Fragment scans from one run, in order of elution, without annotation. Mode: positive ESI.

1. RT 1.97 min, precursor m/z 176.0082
<peaks>
ion at 146.008, 10
ion at 137.002, 8
ion at 136.956, 5
ion at 126.014, 5
ion at 125.009, 13
ion at 116.005, 12
ion at 108.993, 4
ion at 104.013, 24
ion at 102.954, 4
ion at 96.003, 12
ion at 95.008, 100
ion at 86.003, 27
ion at 78.994, 5
ion at 77.989, 14
</peaks>

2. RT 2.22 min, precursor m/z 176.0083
<peaks>
ion at 146.009, 13
ion at 137.004, 4
ion at 125.011, 13
ion at 116.996, 5
ion at 116.006, 19
ion at 109.991, 9
ion at 104.014, 32
ion at 95.009, 100
ion at 87.907, 5
ion at 86.993, 7
ion at 86.003, 44
ion at 79.021, 9
ion at 77.986, 12
ion at 77.000, 5
</peaks>

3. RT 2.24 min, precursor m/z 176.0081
<peaks>
ion at 146.006, 16
ion at 137.001, 3
ion at 125.010, 14
ion at 116.006, 45
ion at 109.988, 4
ion at 107.989, 3
ion at 107.019, 5
ion at 104.014, 22
ion at 96.001, 8
ion at 95.008, 100
ion at 94.945, 3
ion at 89.978, 3
ion at 86.003, 41
ion at 76.991, 7
</peaks>

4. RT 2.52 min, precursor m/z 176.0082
<peaks>
ion at 146.009, 13
ion at 116.007, 35
ion at 106.998, 6
ion at 104.128, 6
ion at 104.009, 22
ion at 96.009, 19
ion at 95.009, 100
ion at 92.084, 4
ion at 90.950, 5
ion at 87.998, 6
ion at 86.070, 6
ion at 86.003, 56
ion at 78.996, 5
ion at 76.999, 19
</peaks>

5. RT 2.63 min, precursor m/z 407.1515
<peaks>
ion at 376.084, 7
ion at 273.057, 4
ion at 241.066, 4
ion at 174.030, 7
ion at 161.000, 8
ion at 153.002, 6
ion at 149.058, 100
ion at 142.046, 6
ion at 132.050, 8
ion at 131.046, 43
ion at 124.047, 5
ion at 123.045, 76
ion at 105.027, 8
ion at 79.021, 15
</peaks>

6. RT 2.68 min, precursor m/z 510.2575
<peaks>
ion at 510.262, 100
ion at 492.250, 7
ion at 434.217, 12
ion at 434.162, 3
ion at 433.212, 26
ion at 417.211, 7
ion at 415.206, 5
ion at 282.291, 3
ion at 176.111, 3
ion at 165.113, 16
ion at 164.102, 6
ion at 163.099, 35
ion at 148.077, 3
ion at 147.110, 4
</peaks>

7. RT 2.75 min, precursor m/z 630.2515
<peaks>
ion at 308.121, 11
ion at 307.118, 100
ion at 276.094, 4
ion at 275.092, 17
ion at 248.101, 5
ion at 247.096, 42
ion at 244.071, 6
ion at 243.065, 13
ion at 232.073, 12
ion at 217.050, 4
ion at 215.069, 18
ion at 200.045, 4
ion at 187.074, 7
ion at 153.054, 5
</peaks>

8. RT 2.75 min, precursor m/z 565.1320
<peaks>
ion at 565.135, 100
ion at 550.106, 4
ion at 536.092, 4
ion at 535.089, 10
ion at 533.103, 5
ion at 531.076, 3
ion at 518.089, 5
ion at 517.067, 4
ion at 487.107, 4
ion at 485.043, 4
ion at 285.079, 6
ion at 283.060, 4
ion at 151.038, 11
ion at 123.042, 4
</peaks>

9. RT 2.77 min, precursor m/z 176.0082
<peaks>
ion at 146.007, 4
ion at 116.993, 4
ion at 116.005, 17
ion at 107.991, 4
ion at 105.013, 14
ion at 104.014, 41
ion at 98.985, 5
ion at 95.999, 6
ion at 95.009, 100
ion at 88.001, 7
ion at 86.995, 11
ion at 86.003, 41
ion at 77.987, 7
ion at 76.996, 5
</peaks>

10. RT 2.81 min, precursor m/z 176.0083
<peaks>
ion at 146.006, 3
ion at 125.011, 11
ion at 116.007, 20
ion at 106.999, 5
ion at 104.014, 32
ion at 99.990, 3
ion at 99.005, 4
ion at 96.006, 19
ion at 95.009, 100
ion at 86.994, 9
ion at 86.051, 4
ion at 86.003, 37
ion at 80.112, 5
</peaks>

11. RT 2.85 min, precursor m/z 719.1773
<peaks>
ion at 642.172, 21
ion at 641.162, 89
ion at 624.179, 13
ion at 623.152, 18
ion at 609.133, 34
ion at 591.122, 17
ion at 568.135, 17
ion at 567.133, 26
ion at 549.121, 25
ion at 547.147, 15
ion at 461.098, 23
ion at 364.070, 15
ion at 283.098, 19
ion at 107.049, 100
</peaks>

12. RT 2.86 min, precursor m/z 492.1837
<peaks>
ion at 272.101, 6
ion at 271.095, 38
ion at 161.065, 9
ion at 149.065, 3
ion at 147.043, 4
ion at 138.061, 10
ion at 137.059, 100
ion at 123.043, 10
ion at 121.064, 4
</peaks>

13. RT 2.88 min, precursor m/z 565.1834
<peaks>
ion at 565.188, 37
ion at 534.166, 7
ion at 296.100, 8
ion at 295.096, 100
ion at 284.098, 9
ion at 283.095, 68
ion at 268.072, 9
ion at 267.100, 23
ion at 252.079, 17
ion at 237.092, 7
ion at 224.081, 9
ion at 161.058, 23
ion at 149.058, 28
ion at 121.065, 18
</peaks>

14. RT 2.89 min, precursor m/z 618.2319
<peaks>
ion at 284.098, 11
ion at 283.096, 100
ion at 268.071, 5
ion at 255.101, 3
ion at 252.076, 7
ion at 237.057, 3
ion at 149.059, 28
ion at 121.064, 11
</peaks>

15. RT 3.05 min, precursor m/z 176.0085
<peaks>
ion at 146.006, 6
ion at 137.003, 4
ion at 125.008, 8
ion at 116.006, 21
ion at 109.988, 3
ion at 107.001, 7
ion at 104.013, 46
ion at 95.008, 100
ion at 86.994, 12
ion at 86.003, 35
ion at 77.987, 4
</peaks>

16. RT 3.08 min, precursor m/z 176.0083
<peaks>
ion at 146.009, 10
ion at 125.007, 14
ion at 116.005, 21
ion at 107.000, 14
ion at 104.014, 24
ion at 99.000, 4
ion at 95.999, 23
ion at 95.982, 5
ion at 95.009, 100
ion at 87.997, 5
ion at 86.992, 25
ion at 86.003, 49
ion at 76.998, 12
ion at 72.991, 4
</peaks>

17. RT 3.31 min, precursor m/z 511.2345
<peaks>
ion at 416.216, 16
ion at 415.213, 100
ion at 400.189, 9
ion at 385.197, 8
ion at 384.194, 43
ion at 369.170, 16
ion at 359.149, 7
ion at 353.174, 9
ion at 346.142, 24
ion at 342.146, 9
ion at 338.150, 12
ion at 331.118, 16
ion at 322.155, 8
ion at 315.122, 9
</peaks>

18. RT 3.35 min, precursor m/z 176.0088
<peaks>
ion at 146.008, 7
ion at 125.010, 5
ion at 116.005, 38
ion at 107.989, 7
ion at 104.012, 18
ion at 96.996, 5
ion at 95.999, 8
ion at 95.008, 100
ion at 86.994, 20
ion at 86.002, 51
ion at 77.997, 6
ion at 76.998, 7
ion at 72.991, 5
ion at 71.007, 5
</peaks>

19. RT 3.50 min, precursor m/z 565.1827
<peaks>
ion at 565.188, 12
ion at 296.101, 15
ion at 295.097, 79
ion at 284.099, 15
ion at 283.097, 100
ion at 280.072, 11
ion at 268.072, 9
ion at 267.102, 15
ion at 252.077, 21
ion at 236.083, 6
ion at 174.070, 6
ion at 150.063, 6
ion at 149.059, 39
ion at 121.064, 15
</peaks>

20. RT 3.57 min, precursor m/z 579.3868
<peaks>
ion at 525.359, 44
ion at 421.348, 100
ion at 191.180, 34
ion at 189.165, 35
ion at 173.132, 45
ion at 161.132, 36
ion at 159.117, 47
ion at 147.117, 39
ion at 133.102, 60
ion at 121.100, 69
ion at 119.086, 35
ion at 109.101, 32
ion at 107.086, 41
ion at 95.087, 47
</peaks>

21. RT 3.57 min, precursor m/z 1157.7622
<peaks>
ion at 543.368, 33
ion at 525.360, 57
ion at 439.362, 58
ion at 422.353, 43
ion at 421.350, 100
ion at 325.251, 21
ion at 231.175, 19
ion at 187.148, 31
ion at 147.119, 25
ion at 133.102, 26
ion at 125.098, 29
ion at 123.115, 24
ion at 121.101, 19
ion at 119.085, 26
</peaks>

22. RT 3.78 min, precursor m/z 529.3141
<peaks>
ion at 529.313, 46
ion at 469.294, 32
ion at 365.280, 84
ion at 347.274, 52
ion at 189.164, 71
ion at 157.102, 43
ion at 145.101, 45
ion at 135.116, 30
ion at 135.080, 28
ion at 133.100, 43
ion at 121.099, 32
ion at 107.086, 52
ion at 95.086, 59
ion at 95.049, 100
</peaks>

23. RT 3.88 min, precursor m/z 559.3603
<peaks>
ion at 437.343, 100
ion at 243.211, 76
ion at 203.179, 29
ion at 173.132, 34
ion at 163.148, 29
ion at 159.118, 54
ion at 147.118, 38
ion at 135.116, 57
ion at 133.103, 35
ion at 121.101, 34
ion at 119.086, 30
ion at 107.084, 34
ion at 97.065, 42
ion at 93.070, 33
</peaks>

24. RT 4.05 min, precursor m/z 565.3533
<peaks>
ion at 469.332, 98
ion at 451.321, 100
ion at 409.312, 31
ion at 199.148, 43
ion at 187.147, 29
ion at 159.117, 29
ion at 157.103, 44
ion at 147.109, 44
ion at 133.101, 30
ion at 123.079, 37
ion at 119.084, 69
ion at 109.099, 30
ion at 95.086, 63
ion at 79.021, 71
</peaks>

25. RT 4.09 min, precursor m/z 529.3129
<peaks>
ion at 529.317, 89
ion at 469.294, 26
ion at 366.293, 24
ion at 365.283, 57
ion at 203.179, 28
ion at 189.162, 56
ion at 161.098, 23
ion at 159.117, 40
ion at 145.099, 25
ion at 133.100, 63
ion at 121.098, 26
ion at 119.083, 37
ion at 109.064, 30
ion at 95.050, 100
</peaks>

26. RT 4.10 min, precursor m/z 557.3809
<peaks>
ion at 557.383, 100
ion at 498.385, 14
ion at 389.182, 13
ion at 354.278, 13
ion at 253.197, 14
ion at 216.104, 13
ion at 203.142, 14
ion at 189.166, 18
ion at 145.101, 17
ion at 133.101, 25
ion at 121.101, 37
ion at 109.100, 29
ion at 107.084, 14
ion at 105.070, 17
</peaks>

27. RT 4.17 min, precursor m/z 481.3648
<peaks>
ion at 421.348, 13
ion at 403.203, 100
ion at 402.199, 52
ion at 401.198, 82
ion at 331.116, 13
ion at 325.257, 9
ion at 302.111, 22
ion at 301.103, 40
ion at 300.099, 39
ion at 285.075, 12
ion at 273.108, 10
ion at 203.179, 11
ion at 147.115, 10
ion at 107.086, 16
</peaks>

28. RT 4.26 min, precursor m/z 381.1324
<peaks>
ion at 351.122, 100
ion at 321.078, 27
ion at 319.087, 23
ion at 308.103, 19
ion at 305.082, 20
ion at 303.074, 19
ion at 293.121, 19
ion at 292.103, 23
ion at 277.082, 21
ion at 264.077, 20
ion at 250.096, 21
ion at 218.072, 28
ion at 205.061, 20
ion at 203.087, 20
</peaks>

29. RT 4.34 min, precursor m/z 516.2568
<peaks>
ion at 400.182, 14
ion at 399.181, 100
ion at 369.169, 28
ion at 368.164, 22
ion at 353.140, 8
ion at 337.145, 13
ion at 331.118, 11
ion at 330.111, 32
ion at 326.116, 17
ion at 316.095, 8
ion at 315.086, 14
ion at 313.107, 7
ion at 312.097, 11
ion at 299.091, 7
</peaks>

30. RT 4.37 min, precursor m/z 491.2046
<peaks>
ion at 491.204, 100
ion at 476.175, 1
ion at 377.143, 1
ion at 354.151, 3
ion at 339.131, 1
ion at 106.037, 4
ion at 105.033, 42
ion at 105.002, 1
ion at 77.040, 3
</peaks>

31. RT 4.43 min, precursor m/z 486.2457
<peaks>
ion at 480.171, 41
ion at 470.248, 33
ion at 355.150, 23
ion at 329.245, 30
ion at 311.225, 33
ion at 223.114, 40
ion at 217.090, 16
ion at 147.080, 34
ion at 137.129, 22
ion at 91.051, 14
ion at 83.047, 100
</peaks>

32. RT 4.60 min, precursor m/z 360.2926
<peaks>
ion at 283.288, 14
ion at 282.287, 36
ion at 265.253, 14
ion at 247.243, 9
ion at 212.787, 10
ion at 207.177, 11
ion at 164.152, 7
ion at 156.138, 9
ion at 114.093, 8
ion at 100.075, 7
ion at 84.080, 7
ion at 83.086, 8
ion at 81.073, 10
ion at 79.021, 100
</peaks>

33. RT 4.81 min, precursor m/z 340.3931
<peaks>
ion at 340.393, 100
ion at 325.121, 4
ion at 324.127, 7
ion at 310.100, 6
ion at 308.092, 3
ion at 296.128, 5
ion at 252.066, 3
ion at 202.086, 19
ion at 186.056, 5
ion at 184.073, 3
ion at 171.068, 7
ion at 158.059, 3
ion at 148.054, 3
ion at 130.064, 2
</peaks>

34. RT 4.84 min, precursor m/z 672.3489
<peaks>
ion at 655.327, 9
ion at 465.225, 15
ion at 463.212, 9
ion at 451.219, 12
ion at 217.121, 18
ion at 205.120, 47
ion at 193.123, 12
ion at 176.115, 12
ion at 175.112, 61
ion at 149.059, 35
ion at 136.047, 10
ion at 135.043, 100
ion at 133.065, 31
ion at 123.043, 18
</peaks>

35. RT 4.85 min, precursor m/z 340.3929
<peaks>
ion at 340.393, 100
ion at 337.871, 2
ion at 324.120, 24
ion at 308.091, 9
ion at 295.114, 7
ion at 283.111, 2
ion at 280.088, 3
ion at 203.091, 10
ion at 202.090, 28
ion at 187.061, 5
ion at 171.066, 6
ion at 155.039, 3
ion at 97.109, 4
ion at 86.104, 3
</peaks>

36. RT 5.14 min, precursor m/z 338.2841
<peaks>
ion at 338.286, 91
ion at 324.104, 4
ion at 298.314, 10
ion at 280.196, 4
ion at 267.196, 14
ion at 266.192, 8
ion at 256.264, 13
ion at 256.229, 3
ion at 190.090, 5
ion at 173.086, 3
ion at 146.059, 3
ion at 134.095, 100
ion at 132.043, 4
ion at 83.107, 3
</peaks>

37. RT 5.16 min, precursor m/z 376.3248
<peaks>
ion at 299.313, 15
ion at 298.311, 90
ion at 152.956, 4
ion at 122.918, 3
ion at 97.062, 6
ion at 79.021, 100
</peaks>

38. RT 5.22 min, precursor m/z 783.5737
<peaks>
ion at 570.328, 10
ion at 522.592, 10
ion at 414.274, 14
ion at 413.267, 70
ion at 412.871, 10
ion at 393.299, 100
ion at 361.209, 14
ion at 307.720, 9
ion at 135.109, 8
ion at 120.978, 9
ion at 117.994, 9
ion at 111.117, 13
ion at 110.110, 10
ion at 95.076, 13
</peaks>

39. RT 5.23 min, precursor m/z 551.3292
<peaks>
ion at 474.328, 14
ion at 473.316, 35
ion at 418.265, 14
ion at 417.249, 30
ion at 417.165, 9
ion at 362.201, 9
ion at 361.194, 100
ion at 305.131, 84
ion at 299.354, 9
ion at 285.283, 8
ion at 266.143, 11
ion at 249.069, 50
ion at 147.112, 8
ion at 141.025, 12
</peaks>

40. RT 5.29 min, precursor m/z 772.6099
<peaks>
ion at 772.611, 84
ion at 756.621, 8
ion at 755.576, 34
ion at 522.601, 9
ion at 489.217, 7
ion at 385.366, 10
ion at 342.344, 8
ion at 297.317, 8
ion at 221.139, 7
ion at 195.126, 8
ion at 177.114, 10
ion at 133.085, 30
ion at 90.064, 8
ion at 89.060, 100
</peaks>

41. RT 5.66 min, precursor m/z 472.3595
<peaks>
ion at 395.351, 26
ion at 394.349, 100
ion at 323.261, 5
ion at 322.251, 3
ion at 134.096, 31
</peaks>

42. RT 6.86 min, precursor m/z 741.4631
<peaks>
ion at 664.451, 51
ion at 663.449, 100
ion at 608.387, 18
ion at 607.384, 79
ion at 552.330, 21
ion at 551.323, 47
ion at 496.263, 25
ion at 495.259, 97
ion at 440.202, 13
ion at 439.199, 52
ion at 384.135, 11
ion at 383.135, 38
ion at 327.076, 21
ion at 218.075, 12
</peaks>

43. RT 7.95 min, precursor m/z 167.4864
<peaks>
ion at 165.957, 12
ion at 138.991, 12
ion at 138.023, 14
ion at 133.989, 15
ion at 116.910, 13
ion at 111.004, 69
ion at 109.007, 23
ion at 108.016, 50
ion at 101.998, 100
ion at 100.001, 83
ion at 91.985, 11
ion at 80.108, 11
ion at 79.003, 18
ion at 78.014, 11
</peaks>

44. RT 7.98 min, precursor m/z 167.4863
<peaks>
ion at 152.001, 21
ion at 138.018, 14
ion at 120.983, 45
ion at 110.010, 14
ion at 109.008, 23
ion at 108.016, 45
ion at 102.000, 100
ion at 100.993, 27
ion at 100.001, 11
ion at 94.945, 12
ion at 92.994, 29
ion at 88.008, 16
ion at 85.995, 13
ion at 78.988, 16
</peaks>

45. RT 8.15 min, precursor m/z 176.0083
<peaks>
ion at 146.007, 14
ion at 137.158, 6
ion at 125.010, 9
ion at 116.006, 36
ion at 107.005, 6
ion at 104.014, 36
ion at 99.001, 5
ion at 96.000, 20
ion at 95.009, 100
ion at 87.998, 9
ion at 86.991, 18
ion at 86.003, 71
ion at 77.986, 5
ion at 76.998, 11
</peaks>

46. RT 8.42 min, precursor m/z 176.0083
<peaks>
ion at 146.008, 5
ion at 117.995, 5
ion at 117.003, 4
ion at 116.005, 22
ion at 107.000, 7
ion at 104.015, 16
ion at 99.001, 4
ion at 95.999, 14
ion at 95.009, 100
ion at 87.999, 5
ion at 86.005, 43
ion at 77.989, 12
ion at 76.997, 9
ion at 69.980, 3
</peaks>

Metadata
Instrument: Maxis II HD Bruker q-TOF
Material: 4-hydroxy-5-(1,2,3-trihydroxy-3-phenylpropyl)oxolan-2-one
Run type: standard
Study: NIH NGC Natural Products 2406 Standards analyzed by untargeted LC-MS/MS in positive ionization mode - part 1
Keywords: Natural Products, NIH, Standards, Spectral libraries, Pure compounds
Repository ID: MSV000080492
